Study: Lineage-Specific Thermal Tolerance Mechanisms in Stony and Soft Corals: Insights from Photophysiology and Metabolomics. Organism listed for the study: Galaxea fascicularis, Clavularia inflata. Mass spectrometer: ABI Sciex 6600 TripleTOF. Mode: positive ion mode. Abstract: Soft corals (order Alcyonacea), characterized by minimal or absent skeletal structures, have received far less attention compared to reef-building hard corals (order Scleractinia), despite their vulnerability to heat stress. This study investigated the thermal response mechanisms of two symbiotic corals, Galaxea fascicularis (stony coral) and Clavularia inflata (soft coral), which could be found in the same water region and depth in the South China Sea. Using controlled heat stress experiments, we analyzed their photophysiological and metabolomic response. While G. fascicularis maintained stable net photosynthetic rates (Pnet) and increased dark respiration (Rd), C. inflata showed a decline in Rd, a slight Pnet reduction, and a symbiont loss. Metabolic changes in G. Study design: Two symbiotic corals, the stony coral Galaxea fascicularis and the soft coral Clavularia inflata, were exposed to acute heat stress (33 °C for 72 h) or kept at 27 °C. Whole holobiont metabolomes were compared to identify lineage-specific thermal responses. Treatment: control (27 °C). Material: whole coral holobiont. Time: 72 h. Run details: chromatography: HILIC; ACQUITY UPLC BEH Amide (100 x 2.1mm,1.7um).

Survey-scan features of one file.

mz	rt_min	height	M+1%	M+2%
175.148	2.65	2.9e6	-	-
91.054	2.65	2.6e6	-	-
171.117	2.65	2.3e6	-	-
792.579	2.65	1.9e6	-	-
1017.513	2.65	1.8e6	-	-
187.148	2.65	1.7e6	-	-
105.070	2.65	1.2e6	-	-
724.608	2.67	1.3e7	48	-
132.102	2.67	1.0e7	-	-
241.195	2.67	6.6e6	-	-
962.584	2.67	5.4e6	-	-
309.242	2.67	4.3e6	-	-
740.639	2.67	3.7e6	51	-
702.470	2.67	2.4e6	-	-
159.017	2.67	2.4e6	-	-
742.563	2.67	2.4e6	-	-
706.525	2.67	2.3e6	-	-
716.547	2.67	2.2e6	-	-
159.117	2.67	2.1e6	-	-
173.133	2.67	2.0e6	-	-
584.492	2.67	1.9e6	-	-
389.192	2.67	1.7e6	-	-
495.295	2.67	1.6e6	-	-
80.064	2.67	1.5e6	-	-
215.179	2.67	1.3e6	-	-
595.472	2.67	1.2e6	-	-
77.174	2.67	1.2e6	-	-
95.086	2.67	1.1e6	-	-
313.274	2.68	1.1e7	19	-
680.546	2.68	9.4e6	49	-
718.561	2.68	8.7e6	57	-
259.206	2.68	8.5e6	-	-
337.274	2.68	8.1e6	21	-
726.624	2.68	7.5e6	43	-
591.441	2.68	6.8e6	43	-
706.562	2.68	6.4e6	46	-
539.289	2.68	5.8e6	-	-
369.129	2.68	5.6e6	-	-
579.276	2.68	5.0e6	-	-
692.546	2.68	4.7e6	48	-
325.140	2.68	4.7e6	-	-
964.600	2.68	4.4e6	48	-
574.326	2.68	3.5e6	-	-
684.541	2.68	3.3e6	50	-
279.098	2.68	3.2e6	-	-
589.426	2.68	2.8e6	-	-
593.456	2.68	2.6e6	-	-
356.134	2.68	2.5e6	-	-
351.253	2.68	2.5e6	-	-
297.145	2.68	2.4e6	-	-
587.230	2.68	2.4e6	-	-
584.464	2.68	2.4e6	-	-
245.113	2.68	2.2e6	-	-
423.137	2.68	2.2e6	-	-
652.516	2.68	2.1e6	-	-
801.606	2.68	2.1e6	-	-
488.188	2.68	2.0e6	-	-
323.087	2.68	1.9e6	-	-
688.354	2.68	1.8e6	-	-
678.531	2.68	1.4e6	-	-
80.050	2.68	1.3e6	-	-
518.421	2.69	9.9e6	36	-
613.482	2.69	9.7e6	48	-
712.607	2.69	7.4e6	41	-
318.300	2.69	6.2e6	18	-
615.498	2.69	4.5e6	38	-
971.512	2.69	4.0e6	58	-
704.546	2.69	3.3e6	47	-
991.501	2.69	2.5e6	-	-
595.246	2.69	2.4e6	-	-
993.508	2.69	2.4e6	-	-
261.221	2.69	1.8e6	-	-
695.325	2.69	1.6e6	-	-
307.227	2.69	1.5e6	-	-
77.398	2.69	1.4e6	-	-
664.516	2.69	1.2e6	-	-
609.199	2.70	1.5e7	48	19
666.531	2.70	1.1e7	42	-
650.225	2.70	6.3e6	54	-
379.209	2.70	4.2e6	-	-
670.525	2.70	4.2e6	51	-
549.178	2.70	3.8e6	52	-
585.451	2.70	3.1e6	-	-
930.614	2.70	3.0e6	54	-
589.483	2.70	3.0e6	-	-
608.190	2.70	2.8e6	-	-
928.598	2.70	2.7e6	49	-
591.188	2.70	2.7e6	-	-
926.583	2.70	2.7e6	-	-
935.570	2.70	2.3e6	52	-
409.220	2.70	2.1e6	-	-
931.539	2.70	2.1e6	-	-
933.555	2.70	1.8e6	-	-
512.468	2.70	1.7e6	-	-
932.628	2.70	1.6e6	-	-
698.591	2.71	1.3e7	46	11
683.565	2.71	8.8e6	-	-
311.258	2.71	3.7e6	-	-
690.532	2.71	3.4e6	-	-
587.467	2.71	3.4e6	-	-
631.181	2.71	2.8e6	-	-
175.050	2.71	1.9e6	-	-
174.995	2.71	1.6e6	-	-
499.340	2.71	1.4e6	-	-
225.113	2.71	1.4e6	-	-
100.076	2.72	1.1e7	-	-
295.238	2.72	6.3e6	-	-
141.007	2.72	4.5e6	-	-
82.065	2.72	3.3e6	-	-
640.516	2.72	2.7e6	45	-
138.103	2.72	1.4e6	-	-
114.066	2.72	1.4e6	-	-
118.086	2.72	1.1e6	-	-
188.093	2.72	1.0e6	-	-
283.213	2.73	6.3e6	-	-
502.390	2.73	2.7e6	-	-
152.983	2.73	1.8e6	-	-
638.500	2.73	1.4e6	-	-
361.161	2.73	1.4e6	-	-
156.984	2.74	1.5e7	-	-
504.405	2.74	1.2e7	30	-
115.958	2.74	9.9e6	-	-
158.981	2.74	5.0e6	-	-
454.389	2.74	1.8e6	-	-
484.437	2.74	1.8e6	-	-
250.015	2.74	1.5e6	-	-
285.242	2.74	1.5e6	-	-
832.593	2.74	1.5e6	-	-
356.144	2.74	1.4e6	-	-
409.292	2.75	1.2e7	-	-
670.561	2.75	8.5e6	44	14
234.041	2.75	7.9e6	-	-
117.955	2.75	3.2e6	-	-
198.011	2.75	2.3e6	-	-
371.145	2.75	2.2e6	-	-
252.904	2.75	1.7e6	-	-
470.421	2.75	1.7e6	-	-
342.129	2.75	1.6e6	-	-
112.087	2.75	1.3e6	-	-
123.067	2.75	1.2e6	-	-
291.032	2.75	1.2e6	-	-
225.123	2.75	1.1e6	-	-
521.330	2.77	6.7e6	34	-
676.491	2.77	4.0e6	39	-
275.055	2.77	3.2e6	-	-
250.907	2.77	1.8e6	-	-
154.980	2.77	1.8e6	-	-
471.308	2.77	1.6e6	-	-
80.948	2.77	1.1e6	-	-
476.374	2.78	4.4e6	30	-
143.004	2.78	1.9e6	-	-
480.405	2.78	1.5e6	-	-
472.342	2.79	5.6e6	32	-
519.314	2.79	1.5e6	-	-
188.128	2.79	1.4e6	-	-
442.389	2.80	9.3e6	29	-
387.140	2.81	1.0e7	16	-
448.342	2.81	8.7e6	29	-
313.274	2.81	4.2e6	-	-
579.283	2.81	3.1e6	-	-
574.326	2.81	2.7e6	-	-
820.666	2.81	2.5e6	64	-
608.429	2.81	1.2e6	-	-
113.035	2.82	3.2e6	-	-
226.134	2.82	3.1e6	-	-
806.651	2.82	2.6e6	58	-
818.651	2.82	2.1e6	47	-
452.374	2.82	1.3e6	-	-
792.635	2.83	1.1e7	55	21
426.358	2.83	3.2e6	-	-
355.114	2.83	1.2e6	-	-
446.327	2.84	2.8e6	-	-
116.071	2.84	1.5e6	-	-
311.124	2.84	1.4e6	-	-
414.358	2.85	1.3e7	26	-
684.576	2.85	8.5e6	44	10
778.619	2.85	3.7e6	53	-
464.214	2.85	3.0e6	-	-
258.097	2.85	1.4e6	-	-
240.087	2.85	1.1e6	-	-
188.139	2.86	1.3e7	-	-
764.603	2.86	7.0e6	56	26
412.342	2.86	2.7e6	-	-
424.343	2.86	2.0e6	-	-
245.113	2.86	2.0e6	-	-
636.460	2.86	2.0e6	37	-
572.145	2.86	1.9e6	-	-
71.717	2.86	1.8e6	-	-
168.066	2.86	1.7e6	-	-
480.332	2.86	1.1e6	-	-
279.243	2.88	9.4e6	21	-
656.546	2.88	6.9e6	40	-
156.150	2.88	4.0e6	-	-
591.377	2.88	2.7e6	-	-
738.588	2.88	2.4e6	50	-
740.603	2.88	1.4e6	48	-
71.606	2.89	1.2e7	-	-
159.028	2.89	8.8e6	-	-
71.718	2.89	4.7e6	-	-
607.183	2.89	3.3e6	58	-
71.605	2.89	2.3e6	-	-
660.447	2.89	2.2e6	63	-
711.070	2.89	2.2e6	-	-
750.588	2.89	2.1e6	51	-
236.018	2.89	1.7e6	-	-
110.035	2.89	1.4e6	-	-
119.035	2.89	1.1e6	-	-
138.043	2.90	1.4e7	-	-
736.573	2.90	3.5e6	-	-
398.327	2.90	2.8e6	-	-
642.437	2.90	1.7e6	-	-
172.133	2.90	1.4e6	-	-
643.442	2.90	1.3e6	-	-
187.098	2.90	1.3e6	-	-
146.081	2.90	1.2e6	-	-
414.187	2.90	1.1e6	-	-
540.219	2.91	1.4e7	-	-
666.270	2.91	8.8e6	27	-
221.096	2.91	4.1e6	-	-
642.531	2.91	2.9e6	41	53
522.209	2.91	2.8e6	-	-
681.289	2.91	2.2e6	-	-
628.515	2.91	2.0e6	-	-
447.197	2.91	2.0e6	-	-
384.149	2.91	1.9e6	-	-
651.250	2.91	1.8e6	-	-
349.274	2.91	1.5e6	-	-
674.267	2.91	1.5e6	-	-
472.193	2.91	1.4e6	-	-
398.164	2.91	1.4e6	-	-
525.220	2.91	1.3e6	-	-
640.235	2.91	1.2e6	-	-
386.327	2.92	9.9e6	24	-
365.302	2.92	4.2e6	-	-
384.311	2.92	1.7e6	-	-
267.098	2.92	1.3e6	-	-
522.379	2.92	1.2e6	-	-
105.070	2.93	1.2e7	10	-
531.376	2.93	4.7e6	42	-
122.097	2.93	3.5e6	-	-
500.395	2.93	2.2e6	-	-
710.557	2.93	1.4e6	-	-
717.061	2.93	1.1e6	-	-
382.281	2.94	6.8e6	-	-
356.279	2.94	6.4e6	28	-
86.060	2.94	6.1e6	-	-
329.134	2.94	5.4e6	-	-
241.155	2.94	3.4e6	-	-
340.047	2.94	1.6e6	-	-
231.098	2.94	1.1e6	-	-
297.185	2.95	1.3e7	17	-
372.311	2.95	9.0e6	26	-
383.145	2.95	8.4e6	-	-
397.161	2.95	7.5e6	-	-
174.124	2.95	5.6e6	-	-
315.195	2.95	4.2e6	-	-
158.118	2.95	4.0e6	-	-
180.102	2.95	3.6e6	-	-
358.295	2.95	2.9e6	-	-
482.348	2.95	1.9e6	-	-
141.139	2.95	1.5e6	-	-
370.295	2.95	1.5e6	-	-
543.230	2.95	1.4e6	-	-
290.123	2.95	1.4e6	-	-
179.041	2.95	1.4e6	-	-
410.233	2.95	1.3e6	-	-
498.379	2.95	1.3e6	-	-
558.230	2.95	1.2e6	-	-
464.167	2.95	1.1e6	-	-
415.171	2.96	9.1e6	21	-
301.216	2.96	5.0e6	23	-
384.177	2.96	4.2e6	-	-
299.201	2.96	3.3e6	31	-
319.227	2.96	3.2e6	-	-
400.171	2.96	2.9e6	-	-
370.161	2.96	2.2e6	-	-
712.571	2.96	1.7e6	47	-
574.468	2.96	1.3e6	-	-
554.235	2.98	9.4e6	28	-
429.187	2.98	6.6e6	-	-
474.379	2.98	4.9e6	-	-
541.222	2.98	4.1e6	-	-
508.193	2.98	3.4e6	-	-
433.182	2.98	3.0e6	-	-
377.156	2.98	2.5e6	-	-
351.119	2.98	2.3e6	-	-
633.241	2.98	1.9e6	-	-
517.361	2.98	1.8e6	-	-
337.103	2.98	1.6e6	-	-
177.044	2.98	1.4e6	-	-
428.244	2.98	1.2e6	-	-
660.252	2.98	1.1e6	-	-
472.400	2.98	1.1e6	-	-
377.305	2.98	1.1e6	-	-
368.279	2.99	2.6e6	-	-
551.063	2.99	1.2e6	-	-
524.408	3.00	1.2e7	28	-
561.366	3.00	7.5e6	-	-
132.102	3.00	6.4e6	-	-
508.376	3.00	5.9e6	40	-
184.073	3.00	2.2e6	-	-
347.194	3.00	1.8e6	-	-
427.256	3.00	1.6e6	-	-
553.059	3.00	1.6e6	-	-
597.341	3.00	1.2e6	-	-
980.080	3.00	1.2e6	-	-
630.339	3.00	1.1e6	-	-
503.344	3.01	9.6e6	27	-
604.373	3.01	8.4e6	34	-
563.423	3.01	7.1e6	-	-
637.368	3.01	4.5e6	39	-
140.595	3.01	4.2e6	-	-
115.123	3.01	3.7e6	-	-
560.359	3.01	3.0e6	-	-
612.374	3.01	2.8e6	53	-
336.165	3.01	2.3e6	-	-
603.363	3.01	2.1e6	-	-
464.214	3.01	1.9e6	-	-
392.191	3.01	1.8e6	-	-
647.256	3.01	1.7e6	-	-
874.072	3.01	1.6e6	-	-
140.845	3.01	1.6e6	-	-
140.591	3.01	1.6e6	-	-
140.842	3.01	1.5e6	-	-
526.203	3.01	1.4e6	-	-
654.251	3.01	1.4e6	-	-
392.145	3.01	1.2e6	-	-
140.718	3.01	1.2e6	-	-
713.067	3.02	3.7e6	63	86
338.050	3.02	1.7e6	-	-
552.061	3.02	1.7e6	-	-
873.074	3.02	1.1e6	-	-
157.134	3.02	1.1e6	-	-
178.134	3.03	7.1e6	-	-
221.096	3.03	3.6e6	-	-
550.374	3.03	3.4e6	-	-
188.128	3.03	3.2e6	-	-
344.280	3.03	2.3e6	-	-
101.035	3.03	2.2e6	-	-
446.347	3.03	1.8e6	-	-
712.068	3.03	1.5e6	-	-
339.049	3.03	1.2e6	-	-
536.359	3.04	1.4e7	35	12
466.352	3.04	1.1e7	26	-
464.337	3.04	9.1e6	30	-
102.128	3.04	2.1e6	-	-
654.567	3.04	1.5e6	-	-
98.984	3.04	1.3e6	-	-
426.322	3.04	1.2e6	-	-
516.390	3.05	2.3e6	-	-
370.162	3.05	1.3e6	-	-
335.183	3.06	7.6e6	-	-
462.321	3.06	1.3e6	-	-
315.119	3.07	7.2e6	15	-
514.374	3.07	2.4e6	33	-
283.093	3.07	2.2e6	-	-
504.390	3.07	2.0e6	-	-
553.258	3.07	2.0e6	-	-
493.237	3.08	4.7e6	31	-
448.319	3.08	1.9e6	-	-
312.326	3.08	1.7e6	-	-
467.314	3.08	1.4e6	-	-
392.293	3.08	1.2e6	-	-
488.312	3.10	6.0e6	20	-
294.316	3.10	4.9e6	27	-
524.276	3.10	2.9e6	41	52
504.276	3.10	1.4e6	-	-
510.343	3.11	9.3e6	26	-
790.314	3.11	6.6e6	45	-
804.330	3.11	6.3e6	37	-
144.982	3.11	5.1e6	-	-
502.293	3.11	4.3e6	33	-
182.031	3.11	4.2e6	-	-
160.097	3.11	3.1e6	-	-
667.273	3.11	2.7e6	-	-
633.241	3.11	2.6e6	33	-
129.066	3.11	2.2e6	-	-
410.233	3.11	2.2e6	-	-
361.274	3.11	2.2e6	-	-
512.360	3.11	2.0e6	-	-
535.204	3.11	2.0e6	-	-
447.197	3.11	1.8e6	-	-
651.251	3.11	1.8e6	36	-
674.268	3.11	1.8e6	-	-
535.281	3.11	1.4e6	-	-
579.307	3.11	1.3e6	-	-
811.325	3.11	1.2e6	-	-
290.124	3.11	1.2e6	-	-
240.035	3.11	1.2e6	-	-
73.919	3.11	1.2e6	-	-
464.167	3.11	1.2e6	-	-
204.087	3.11	1.1e6	-	-
505.292	3.11	1.1e6	-	-
797.309	3.11	1.1e6	-	-
251.180	3.11	1.1e6	-	-
452.314	3.12	1.3e7	25	-
363.140	3.12	7.1e6	15	-
268.104	3.12	6.9e6	10	-
270.156	3.12	3.2e6	-	-
146.980	3.12	2.1e6	-	-
